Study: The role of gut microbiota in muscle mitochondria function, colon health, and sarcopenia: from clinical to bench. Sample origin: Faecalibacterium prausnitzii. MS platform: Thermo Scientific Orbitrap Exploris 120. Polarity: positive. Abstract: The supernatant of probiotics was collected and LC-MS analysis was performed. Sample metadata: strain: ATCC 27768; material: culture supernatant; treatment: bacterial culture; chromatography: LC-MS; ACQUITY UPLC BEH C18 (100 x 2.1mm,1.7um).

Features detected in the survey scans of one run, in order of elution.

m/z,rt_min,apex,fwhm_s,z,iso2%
398.2,2.94,7.4e5,3,-,-
609.3,2.94,6.7e5,5,-,-
529.2,2.94,6.0e5,3,-,-
656.4,2.94,5.4e5,5,-,-
862.5,2.94,5.2e5,3,1,-
585.3,2.94,5.0e5,3,-,-
811.5,2.94,4.9e5,3,1,-
349.2,2.94,4.7e5,4,-,-
169.1,2.94,4.6e5,8,-,-
967.6,2.94,3.9e5,9,-,-
561.3,2.94,3.7e5,4,-,-
508.3,2.94,3.5e5,3,-,-
240.1,2.94,2.2e5,5,-,-
727.4,2.94,2.0e5,6,-,-
474.3,2.95,3.0e6,3,-,-
965.6,2.95,3.0e6,7,-,-
329.2,2.95,2.1e6,3,-,-
202.1,2.95,1.8e6,6,-,-
295.2,2.95,1.7e6,3,-,-
391.2,2.95,1.2e6,11,-,-
541.3,2.95,1.1e6,3,-,-
421.2,2.95,1.0e6,3,-,-
649.3,2.95,9.2e5,4,-,-
224.2,2.95,9.2e5,3,-,-
492.3,2.95,9.0e5,7,-,-
545.3,2.95,8.3e5,4,-,-
298.1,2.95,6.7e5,5,-,-
643.4,2.95,6.5e5,3,1,-
612.4,2.95,6.2e5,3,-,-
566.3,2.95,5.7e5,6,1,-
293.2,2.95,5.6e5,6,-,-
174.1,2.95,5.2e5,5,-,-
147.1,2.95,4.6e5,5,-,-
188.2,2.95,4.6e5,11,-,-
504.3,2.95,4.1e5,3,-,-
1171.6,2.95,3.8e5,3,-,-
821.4,2.95,3.8e5,4,-,-
460.3,2.95,3.4e5,5,-,-
643.9,2.95,3.3e5,3,-,-
538.3,2.95,3.1e5,3,-,-
987.5,2.95,3.1e5,7,1,-
660.4,2.95,2.6e5,6,-,-
155.1,2.95,2.4e5,7,-,-
344.2,2.95,2.0e5,5,-,-
238.2,2.96,3.2e6,4,-,-
275.1,2.96,1.8e6,3,-,-
763.4,2.96,9.4e5,3,1,-
500.3,2.96,6.0e5,4,-,-
181.1,2.96,5.0e5,3,-,-
785.4,2.96,5.0e5,4,-,-
822.5,2.96,4.4e5,4,1,-
549.3,2.96,4.4e5,5,-,-
445.2,2.96,4.3e5,3,-,-
336.2,2.96,3.7e5,3,-,-
1000.6,2.96,3.1e5,2,-,-
407.3,2.96,2.9e5,3,-,-
424.2,2.96,2.4e5,4,-,-
192.1,2.96,2.1e5,5,-,-
227.1,2.97,2.2e6,3,-,-
435.2,2.97,1.4e6,5,-,-
431.2,2.97,1.2e6,3,1,-
676.4,2.97,9.7e5,5,1,-
505.3,2.97,6.8e5,3,1,-
879.5,2.97,3.8e5,5,-,-
126.0,2.98,3.0e6,3,-,-
340.2,2.98,1.8e6,2,-,-
354.2,2.98,1.5e6,3,-,-
550.3,2.98,1.0e6,3,-,-
395.2,2.98,9.9e5,8,-,-
287.2,2.98,9.5e5,5,-,-
197.1,2.98,6.6e5,5,-,-
906.4,2.98,4.3e5,6,-,-
408.2,2.98,2.7e5,4,-,-
301.2,2.98,2.6e5,6,-,-
597.3,2.98,2.1e5,5,-,-
357.2,2.99,2.6e6,7,-,-
326.2,2.99,1.6e6,5,-,-
401.2,2.99,1.4e6,9,-,-
787.4,2.99,1.2e6,5,1,-
187.1,2.99,9.6e5,7,-,-
157.1,2.99,7.0e5,4,-,-
557.3,2.99,6.2e5,11,-,-
539.3,2.99,6.1e5,8,-,-
288.2,2.99,5.9e5,4,-,-
447.2,2.99,4.6e5,5,-,-
423.2,2.99,4.4e5,2,-,-
383.2,2.99,4.0e5,9,-,-
536.3,2.99,3.6e5,6,-,-
184.1,2.99,3.0e5,9,-,-
268.1,3.00,3.3e6,4,-,-
709.4,3.00,3.2e6,3,1,-
775.4,3.00,2.7e6,3,1,-
237.1,3.00,2.3e6,3,-,-
513.3,3.00,2.2e6,3,-,-
491.3,3.00,2.1e6,4,-,-
692.3,3.00,1.9e6,3,-,-
966.6,3.00,1.3e6,8,-,-
347.2,3.00,9.2e5,4,-,-
483.3,3.00,9.0e5,3,-,-
810.0,3.00,7.2e5,7,1,-
